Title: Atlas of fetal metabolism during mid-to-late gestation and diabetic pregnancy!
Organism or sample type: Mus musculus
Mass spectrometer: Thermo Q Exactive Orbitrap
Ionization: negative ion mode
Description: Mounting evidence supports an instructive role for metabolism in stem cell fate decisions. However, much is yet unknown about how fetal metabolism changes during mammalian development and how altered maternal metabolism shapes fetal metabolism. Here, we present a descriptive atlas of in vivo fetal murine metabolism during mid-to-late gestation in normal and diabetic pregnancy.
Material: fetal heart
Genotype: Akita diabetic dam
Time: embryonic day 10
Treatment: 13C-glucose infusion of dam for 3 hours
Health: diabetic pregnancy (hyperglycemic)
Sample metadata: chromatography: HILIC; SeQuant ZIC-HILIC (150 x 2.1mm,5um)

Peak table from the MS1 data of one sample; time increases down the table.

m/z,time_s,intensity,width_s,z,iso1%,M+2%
169.0969,70,6.7e5,29,-,-,-
653.2996,85,5.9e6,16,1,33,8
681.2943,85,2.7e6,19,1,34,10
971.5698,85,1.3e6,14,1,62,-
332.1734,85,1.1e6,16,-,-,-
459.2927,85,8.4e5,19,-,-,-
417.2092,85,7.8e5,22,-,-,-
311.1419,85,7.4e5,8,-,-,-
326.1470,85,7.1e5,16,-,-,-
325.1649,85,6.0e5,14,-,-,-
637.3042,85,6.0e5,8,-,-,-
485.2810,88,2.5e8,22,1,32,6
325.1833,88,7.4e7,19,1,19,5
339.1988,88,5.4e7,19,1,21,4
697.2894,88,3.2e7,19,1,38,9
353.1994,88,2.2e6,22,-,-,-
337.2047,88,2.1e6,22,-,-,-
283.3135,88,1.7e6,24,-,-,-
239.0589,88,1.6e6,22,-,-,-
77.4779,88,1.5e6,16,-,-,-
313.0777,88,1.4e6,19,-,-,-
381.2305,88,1.3e6,25,-,-,-
297.2793,88,1.2e6,22,-,-,-
311.2945,88,1.2e6,19,-,-,-
564.3423,88,1.1e6,19,-,-,-
678.2950,88,9.8e5,19,-,-,-
183.0096,88,9.8e5,11,-,-,-
397.2251,88,9.7e5,22,-,-,-
469.2476,88,7.5e5,22,-,-,-
421.2251,88,7.3e5,30,-,-,-
353.2141,88,7.1e5,25,-,-,-
353.3054,88,6.9e5,22,-,-,-
565.3470,88,6.6e5,19,-,-,-
355.1936,88,6.5e5,19,-,-,-
333.1360,88,6.2e5,25,-,-,-
121.3210,88,5.6e5,25,-,-,-
421.2712,88,5.4e5,24,-,-,-
283.2635,91,3.1e8,22,1,19,2
281.2479,91,6.2e7,22,1,18,3
311.1679,91,6.0e7,19,1,17,4
